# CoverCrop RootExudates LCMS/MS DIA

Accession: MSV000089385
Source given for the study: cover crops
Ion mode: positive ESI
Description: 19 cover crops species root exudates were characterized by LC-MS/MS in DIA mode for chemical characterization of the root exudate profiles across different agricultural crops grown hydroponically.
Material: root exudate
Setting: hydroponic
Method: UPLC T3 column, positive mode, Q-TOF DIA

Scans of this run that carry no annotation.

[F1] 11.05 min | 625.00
256.264(961);385.179(327);399.308(866);400.311(180);443.334(999);444.338(239)
487.360(543);518.343(189);531.387(315);540.356(313);562.368(223);575.413(232)
591.388(174);619.438(191)

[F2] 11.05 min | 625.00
256.264(922);257.267(161);385.179(277);399.308(626);443.334(999);444.338(230)
487.361(614);518.343(194);531.387(361);540.355(231);562.370(172);575.413(262)
591.388(163);619.439(222)

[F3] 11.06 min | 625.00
256.264(894);385.180(257);399.309(492);443.335(999);444.339(246);487.361(758)
488.364(187);494.473(163);518.343(194);531.387(469);540.356(210);575.413(350)
591.387(158);619.439(288)

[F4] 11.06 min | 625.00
256.264(806);385.179(271);399.309(373);443.335(999);444.339(228);487.361(936)
488.365(222);496.330(185);518.343(225);531.387(633);540.356(209);575.413(491)
591.388(190);619.439(416)

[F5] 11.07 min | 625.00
256.264(635);385.179(271);399.308(342);443.335(937);444.339(219);487.361(999)
488.364(234);496.330(258);518.343(271);531.387(760);532.392(216);575.413(621)
591.390(214);619.439(527)

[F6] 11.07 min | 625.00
256.264(413);385.179(297);399.308(280);443.334(766);487.361(999);488.364(234)
496.329(290);518.342(288);531.387(841);532.390(226);575.413(708);576.417(210)
591.388(235);619.439(615)

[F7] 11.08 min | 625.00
256.264(267);385.179(343);399.309(304);443.334(759);487.360(999);496.328(451)
518.342(389);531.387(964);532.390(245);575.413(841);576.416(245);591.388(308)
619.439(694);620.442(246)

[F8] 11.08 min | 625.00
385.179(401);399.308(326);443.335(772);487.360(980);496.329(676);496.832(355)
518.343(532);518.843(268);531.387(999);549.317(287);575.412(923);576.415(257)
591.388(362);619.439(734)

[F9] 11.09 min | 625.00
279.095(300);385.179(416);399.308(330);443.335(769);487.361(869);496.330(999)
496.831(484);518.343(593);518.845(328);531.387(898);549.316(605);575.413(781)
591.388(458);619.440(645)

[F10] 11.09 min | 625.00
282.280(332);385.178(348);443.335(596);487.361(655);494.473(352);496.329(999)
496.832(496);518.343(570);518.844(290);531.386(556);549.315(742);575.413(520)
591.389(357);619.438(416)

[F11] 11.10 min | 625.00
97.102(307);135.117(295);282.280(387);385.178(294);443.335(492);487.360(503)
494.473(361);496.329(999);496.831(529);518.343(539);531.387(430);549.316(915)
575.412(372);591.388(307)

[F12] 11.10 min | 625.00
95.086(280);97.102(288);135.117(287);282.280(371);443.334(375);487.360(395)
494.472(340);496.329(999);496.831(518);518.342(463);531.387(312);549.315(923)
550.318(255);575.411(253)

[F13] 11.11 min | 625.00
95.086(235);97.102(226);135.117(240);282.279(301);443.335(288);487.359(289)
494.472(260);496.329(999);496.831(513);518.343(371);518.844(217);531.386(220)
549.316(732);591.388(229)

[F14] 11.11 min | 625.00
135.117(178);282.279(205);443.335(229);487.360(225);494.472(192);496.329(999)
496.831(533);497.332(173);518.343(323);518.843(183);531.385(188);549.315(553)
562.461(224);591.388(212)

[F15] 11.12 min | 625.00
201.047(128);279.094(137);324.290(133);443.334(173);487.360(166);496.330(999)
496.832(514);497.334(172);518.342(282);518.845(137);531.386(125);549.315(307)
562.463(202);591.388(178)

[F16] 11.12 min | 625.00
196.133(109);201.047(137);279.094(137);324.289(111);443.332(140);487.358(125)
496.329(999);496.831(525);497.333(162);518.342(235);518.845(119);549.315(166)
562.462(145);591.388(147)

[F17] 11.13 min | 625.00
196.134(196);201.047(103);214.144(95);279.094(113);324.289(89);355.282(90)
443.334(125);487.359(104);496.329(999);496.832(499);497.333(157);518.343(198)
518.844(95);591.390(129)

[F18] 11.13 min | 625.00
196.133(332);201.047(109);210.149(137);214.145(161);279.094(113);443.335(132)
487.358(104);496.330(999);496.832(532);497.334(169);518.344(159);518.844(90)
541.348(94);591.390(130)

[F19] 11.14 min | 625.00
196.133(556);210.149(222);214.144(271);228.159(107);266.999(113);270.279(131)
279.095(108);443.334(107);496.329(999);496.832(521);497.333(162);518.342(143)
541.348(161);591.388(116)

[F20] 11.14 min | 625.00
196.134(846);201.047(109);210.149(346);214.144(387);228.160(145);267.000(141)
270.280(167);279.094(110);355.071(125);496.329(999);496.831(520);497.333(164)
518.342(114);541.349(234)

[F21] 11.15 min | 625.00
196.134(999);197.137(123);210.149(421);214.144(486);228.160(183);266.999(151)
270.280(179);355.070(132);441.296(112);496.329(888);496.831(470);497.334(153)
541.348(291);591.389(101)

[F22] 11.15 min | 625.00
196.134(999);197.137(124);210.149(417);214.144(497);228.160(191);267.000(109)
270.280(130);355.071(103);441.297(122);496.329(713);496.832(389);497.334(129)
541.349(299);542.353(81)

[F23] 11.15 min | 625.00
196.134(999);197.137(120);210.150(436);214.145(498);228.160(182);267.000(82)
270.280(91);355.071(74);441.296(121);496.329(655);496.832(347);497.333(112)
541.349(287);542.352(77)

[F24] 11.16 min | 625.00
196.134(999);197.137(121);201.047(59);210.149(424);214.144(509);215.147(62)
228.160(190);441.297(116);496.329(615);496.831(320);497.332(96);541.348(286)
542.352(80);591.388(62)

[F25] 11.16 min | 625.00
196.134(999);197.136(119);201.047(56);210.149(425);214.145(487);228.160(185)
279.095(57);281.190(54);441.296(119);496.330(594);496.831(323);497.333(106)
541.348(277);542.352(78)

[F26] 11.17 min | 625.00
196.134(999);197.137(125);210.149(443);214.144(521);215.147(64);228.160(192)
279.095(62);441.296(121);496.329(634);496.832(340);497.333(118);541.349(287)
542.351(76);591.389(67)

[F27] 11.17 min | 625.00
196.133(999);197.136(115);210.149(440);214.144(495);228.160(184);279.094(69)
281.190(66);441.296(127);496.329(677);496.831(358);497.333(115);541.348(280)
542.352(79);591.389(67)

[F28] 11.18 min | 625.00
196.134(999);197.137(119);210.149(457);214.144(512);228.160(219);279.094(80)
441.297(120);443.334(78);496.329(800);496.832(421);497.332(131);541.349(288)
542.353(82);549.317(94)

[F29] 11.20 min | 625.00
196.134(342);201.047(141);210.149(327);214.144(175);228.160(154);270.280(649)
279.095(142);281.191(127);385.180(127);443.334(116);496.330(999);496.832(512)
497.333(169);549.316(422)

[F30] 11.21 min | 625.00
196.133(251);201.047(127);210.149(345);214.144(150);228.160(163);270.280(660)
279.094(129);281.190(125);385.179(148);496.329(999);496.831(519);497.334(168)
549.316(340);591.389(130)

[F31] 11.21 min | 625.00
196.133(247);201.047(145);210.149(337);228.160(205);270.279(573);279.094(140)
385.179(179);443.334(138);496.329(999);496.831(502);497.332(158);504.457(139)
549.315(226);591.390(146)

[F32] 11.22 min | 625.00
196.133(331);201.046(162);210.149(453);214.144(178);228.160(268);270.280(427)
279.094(163);281.190(153);385.179(212);496.329(999);496.832(507);497.332(155)
504.457(217);549.316(146)

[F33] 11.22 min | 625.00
196.134(606);201.047(195);210.149(688);214.144(328);228.160(381);270.280(276)
279.094(210);385.179(257);443.336(154);496.329(999);496.831(503);497.332(160)
504.457(247);541.347(149)

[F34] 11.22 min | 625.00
196.133(999);201.046(146);210.149(869);211.152(127);214.144(480);228.160(396)
279.094(144);385.179(214);441.296(134);496.329(687);496.831(343);504.456(154)
527.333(210);541.348(249)

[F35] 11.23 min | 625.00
196.134(999);197.137(122);210.149(801);211.152(99);214.144(495);228.160(326)
385.179(98);427.281(70);441.296(117);496.329(282);496.832(134);527.333(199)
541.348(258);542.353(72)

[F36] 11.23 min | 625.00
196.134(999);197.137(126);210.149(739);211.152(101);214.144(475);215.147(58)
228.160(280);314.197(65);427.281(70);441.296(119);496.329(106);527.332(194)
541.348(257);542.352(75)

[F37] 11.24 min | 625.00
196.134(952);197.137(91);210.149(999);211.152(141);214.144(695);215.148(85)
228.160(381);314.197(94);427.280(91);441.297(163);527.333(258);528.337(73)
541.349(357);542.352(107)

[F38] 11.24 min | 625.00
186.149(66);196.134(999);197.136(119);210.149(692);211.152(80);214.144(568)
215.147(70);228.160(314);314.196(79);427.281(79);441.296(134);527.333(215)
541.348(293);542.352(87)

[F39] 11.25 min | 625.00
186.149(61);196.134(999);197.137(113);210.149(744);211.153(91);214.144(502)
215.148(60);228.160(274);314.196(75);427.280(68);441.296(119);527.333(184)
541.349(254);542.351(75)

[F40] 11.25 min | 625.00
186.149(52);196.133(999);197.137(102);210.149(696);211.153(83);214.144(472)
228.160(221);314.196(62);427.280(55);441.296(94);527.333(145);528.336(41)
541.348(202);542.352(61)

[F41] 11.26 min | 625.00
186.149(50);196.133(999);197.137(129);210.149(727);211.152(90);214.144(514)
215.148(59);228.160(211);314.196(58);427.280(54);441.296(91);527.333(139)
541.348(193);542.351(56)

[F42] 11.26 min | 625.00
186.149(49);196.134(999);197.137(106);210.149(674);211.152(72);214.144(470)
215.149(61);228.160(199);314.197(58);427.281(50);441.296(85);527.333(133)
541.349(185);542.352(54)

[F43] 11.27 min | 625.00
186.149(47);196.134(999);197.137(97);210.149(729);211.153(81);214.144(513)
215.147(61);228.160(198);314.196(55);427.280(51);441.296(87);527.332(132)
541.348(183);542.351(55)

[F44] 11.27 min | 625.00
186.149(46);196.133(999);197.137(103);210.149(770);211.153(83);214.144(503)
215.148(55);228.160(203);314.197(55);427.280(51);441.296(88);527.333(135)
541.349(188);542.352(55)

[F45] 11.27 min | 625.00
186.149(44);196.134(999);197.138(95);210.149(657);211.153(83);214.144(463)
215.148(52);228.160(197);314.196(53);427.280(52);441.296(85);527.333(134)
541.348(185);542.351(54)

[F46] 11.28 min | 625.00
186.149(42);196.134(999);197.136(94);210.149(666);211.153(79);214.144(351)
215.148(44);228.160(193);314.197(50);427.280(48);441.296(84);527.333(130)
541.349(185);542.352(55)

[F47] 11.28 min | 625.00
186.149(42);196.134(999);197.137(118);210.149(666);211.153(71);214.144(372)
215.147(45);228.160(195);314.197(51);427.280(50);441.296(87);527.333(139)
541.349(192);542.352(55)

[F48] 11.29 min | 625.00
186.149(53);196.134(999);197.137(134);210.149(757);211.153(99);214.145(520)
215.148(62);228.160(265);314.197(64);427.281(70);441.296(121);527.333(192)
541.349(269);542.352(76)

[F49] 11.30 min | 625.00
186.149(51);196.134(999);197.137(124);210.149(729);211.152(98);214.144(494)
215.147(60);228.160(262);314.197(61);427.281(67);441.296(121);527.333(186)
541.348(263);542.352(76)

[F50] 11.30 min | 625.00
186.149(51);196.133(999);197.137(122);210.149(702);211.152(93);214.144(494)
215.147(57);228.160(251);314.196(60);427.280(67);441.296(116);527.333(176)
541.348(261);542.351(73)

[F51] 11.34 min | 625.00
196.134(999);201.047(368);210.149(754);214.144(472);279.094(398);369.298(423)
541.348(293);569.375(614);569.877(352);591.388(825);591.890(441);613.401(651)
613.904(416);620.410(331)

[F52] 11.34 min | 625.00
196.134(925);201.047(492);210.149(664);279.094(470);369.298(679);376.319(479)
413.324(479);569.376(746);569.877(459);591.389(999);591.891(566);613.403(757)
613.904(436);620.409(445)

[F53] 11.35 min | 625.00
196.133(779);201.047(469);210.149(579);279.094(420);369.298(843);376.319(632)
413.324(779);569.375(870);569.877(494);591.389(999);591.891(559);613.401(665)
613.904(430);620.410(465)

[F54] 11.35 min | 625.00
196.134(581);210.149(477);279.094(408);369.298(871);376.319(522);413.324(999)
457.349(618);501.376(449);569.376(847);569.879(510);591.389(878);591.891(500)
613.403(609);620.410(402)

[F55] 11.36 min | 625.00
196.133(395);210.149(346);279.094(341);369.298(685);376.318(348);413.323(999)
457.349(723);501.376(453);569.375(676);569.878(404);591.389(656);591.891(379)
613.401(397);620.409(355)

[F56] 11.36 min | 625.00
196.134(309);279.094(299);369.297(558);413.324(999);457.350(850);501.376(530)
545.401(362);569.376(562);569.878(334);589.428(290);591.389(553);591.890(286)
613.402(329);620.410(300)

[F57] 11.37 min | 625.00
196.133(250);201.047(250);279.095(257);369.298(481);413.324(999);457.349(955)
501.376(617);545.402(426);569.376(568);569.878(326);589.428(333);591.390(479)
613.402(257);620.409(299)

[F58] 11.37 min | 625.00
210.149(209);214.217(226);369.297(380);413.324(888);457.349(999);458.354(236)
501.376(641);545.402(407);547.364(220);569.375(465);569.877(280);589.427(336)
591.389(349);620.408(259)

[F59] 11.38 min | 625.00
214.217(281);279.095(199);369.299(323);413.325(811);457.351(999);458.357(246)
501.378(643);545.403(393);547.363(237);569.377(463);569.878(283);589.430(332)
591.393(345);620.412(248)

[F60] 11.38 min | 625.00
214.217(269);279.095(192);369.298(289);413.324(728);457.350(999);458.354(253)
501.376(702);545.402(413);547.366(240);569.376(401);569.878(246);589.428(300)
591.389(270);620.409(227)

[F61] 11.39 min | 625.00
214.217(228);279.095(191);369.297(248);413.323(689);457.350(999);458.353(241)
501.376(726);545.402(397);547.363(257);569.375(412);569.877(241);589.428(302)
591.390(248);620.409(232)

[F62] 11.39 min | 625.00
279.096(197);281.190(250);369.297(244);413.324(612);457.350(999);458.353(236)
501.376(648);545.402(399);547.364(333);569.375(368);569.878(234);589.429(285)
591.390(220);620.410(252)

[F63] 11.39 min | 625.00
279.095(218);281.191(331);369.298(288);413.324(611);457.350(999);458.354(220)
501.376(655);545.402(392);547.363(358);569.376(414);569.878(218);589.428(264)
591.390(216);620.409(247)

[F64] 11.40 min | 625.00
279.095(231);281.190(424);369.297(308);413.323(618);457.350(999);458.354(234)
501.376(644);525.350(231);545.402(417);547.365(447);547.864(223);569.376(388)
589.428(265);620.410(296)

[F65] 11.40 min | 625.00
278.100(237);279.095(264);281.191(515);369.297(383);413.323(635);457.350(999)
501.376(631);525.350(320);545.402(381);547.364(524);547.864(229);569.376(359)
589.427(270);620.409(307)

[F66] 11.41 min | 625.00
279.095(291);281.190(511);369.298(421);413.323(676);439.267(316);457.350(999)
501.377(579);525.350(422);545.401(386);547.364(574);547.865(291);569.375(354)
589.428(283);620.410(322)

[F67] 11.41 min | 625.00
281.190(471);369.298(458);413.324(810);439.267(507);457.349(999);501.376(592)
525.350(488);525.852(253);545.402(402);547.364(603);547.866(308);569.375(328)
589.427(285);620.410(325)

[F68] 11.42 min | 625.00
281.191(343);327.142(285);369.298(438);413.324(882);439.267(803);457.350(999)
501.376(607);525.349(551);525.851(303);545.402(371);547.363(582);547.864(342)
589.428(332);620.410(298)

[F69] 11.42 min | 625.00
327.142(297);369.298(375);413.324(782);439.267(886);457.350(999);458.354(228)
501.376(542);525.351(596);525.852(325);545.403(389);547.364(540);547.865(293)
589.428(292);620.410(240)

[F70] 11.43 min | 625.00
327.142(326);369.298(297);413.324(807);439.267(993);457.350(999);458.354(241)
501.376(562);525.350(615);525.851(322);545.402(391);547.364(484);547.865(268)
589.429(316);620.409(234)

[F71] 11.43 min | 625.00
327.142(280);369.298(241);413.324(683);439.267(999);440.270(227);457.350(858)
458.353(203);501.376(513);525.350(618);525.852(338);545.402(355);547.364(407)
547.864(223);589.429(270)

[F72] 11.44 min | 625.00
327.142(212);369.298(178);413.324(576);439.267(999);440.271(226);457.350(734)
458.354(183);501.376(451);525.350(584);525.852(316);545.402(313);547.364(343)
547.865(164);589.429(223)

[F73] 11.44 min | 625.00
327.142(193);413.324(469);425.288(167);439.267(999);440.271(211);457.350(635)
458.354(158);501.377(437);525.350(604);525.853(318);545.403(276);547.365(313)
547.865(157);589.428(194)

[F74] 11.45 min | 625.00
327.142(158);403.319(160);413.324(393);425.288(337);439.267(999);440.271(217)
457.351(559);501.376(394);525.350(604);525.852(343);526.349(174);545.403(238)
547.365(263);589.429(160)

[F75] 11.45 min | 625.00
403.319(152);413.324(370);425.288(775);426.291(167);439.267(999);440.270(223)
457.350(527);501.376(378);525.350(716);525.851(381);526.348(200);545.403(242)
547.364(253);589.429(155)

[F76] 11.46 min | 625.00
413.325(203);425.288(999);426.291(235);439.267(560);440.270(124);457.350(290)
501.376(213);525.350(496);525.852(276);526.348(132);545.403(130);547.364(156)
547.865(76);589.429(84)

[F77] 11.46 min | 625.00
210.150(50);413.324(98);425.288(999);426.291(231);439.267(222);440.270(48)
457.350(138);501.376(105);525.350(294);525.852(162);526.350(67);545.403(62)
547.364(83);547.865(41)

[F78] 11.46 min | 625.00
171.138(38);210.149(55);413.324(56);425.288(999);425.496(39);426.291(243)
427.295(36);439.267(92);457.350(80);501.375(60);525.350(214);525.852(117)
526.351(48);547.364(49)

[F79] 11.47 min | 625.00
171.138(43);196.134(37);210.149(81);413.324(41);425.288(999);426.292(220)
427.295(36);439.268(40);457.350(59);501.376(43);525.350(199);525.852(113)
526.352(39);547.366(37)

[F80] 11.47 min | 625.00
171.138(39);196.134(40);210.149(92);228.160(35);425.288(999);426.291(209)
457.350(34);525.350(148);525.852(85)

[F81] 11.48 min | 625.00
171.138(35);196.134(48);210.149(111);228.160(42);425.288(999);426.291(192)
525.350(149);525.852(78)

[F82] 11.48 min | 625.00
171.138(31);196.134(54);210.149(131);228.160(51);425.288(999);426.291(209)
427.295(32);525.350(136);525.852(78)

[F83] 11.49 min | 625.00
196.134(76);210.149(180);214.144(35);228.160(68);425.288(999);426.291(215)
427.298(31);525.350(174);525.852(96);526.353(31);541.349(35)

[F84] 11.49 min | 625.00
196.134(135);210.149(327);211.153(45);214.144(62);228.160(125);413.322(35)
425.288(999);425.496(38);426.291(233);457.349(40);525.350(297);525.852(167)
526.354(52);541.349(61)

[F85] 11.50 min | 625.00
196.134(233);210.149(564);211.152(75);214.144(111);228.160(210);369.297(79)
413.323(63);425.288(999);426.291(220);457.348(70);525.350(490);525.852(279)
526.354(84);541.349(105)

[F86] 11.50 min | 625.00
196.133(419);210.149(999);211.152(126);214.144(194);228.160(401);369.297(234)
413.322(146);425.287(942);426.291(207);457.348(144);525.350(894);525.851(477)
526.353(161);541.348(185)

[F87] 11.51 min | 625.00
196.133(412);210.149(999);214.144(200);228.160(404);369.298(350);413.324(232)
425.288(456);457.347(191);501.373(157);525.350(966);525.852(542);526.353(163)
541.348(180);589.429(167)

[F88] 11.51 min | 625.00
196.134(404);210.149(999);214.144(193);228.160(389);369.298(466);413.324(394)
425.287(195);457.348(307);501.375(236);525.350(997);525.852(548);541.349(184)
545.402(209);589.429(311)

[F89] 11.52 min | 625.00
196.133(361);210.149(881);214.144(173);228.160(359);369.298(514);413.324(608)
457.349(496);501.375(363);525.350(999);525.852(558);526.354(183);545.402(381)
563.331(262);589.429(540)

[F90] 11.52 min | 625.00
196.133(247);210.149(549);211.112(275);369.298(383);413.324(994);457.350(999)
458.353(256);501.376(808);525.350(822);525.852(446);545.402(814);563.331(385)
589.428(944);590.432(294)

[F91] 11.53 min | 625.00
210.150(289);211.113(298);369.299(235);413.325(913);457.351(999);458.354(250)
501.378(858);525.352(637);525.853(332);545.404(791);546.408(232);563.333(273)
589.431(799);590.434(252)
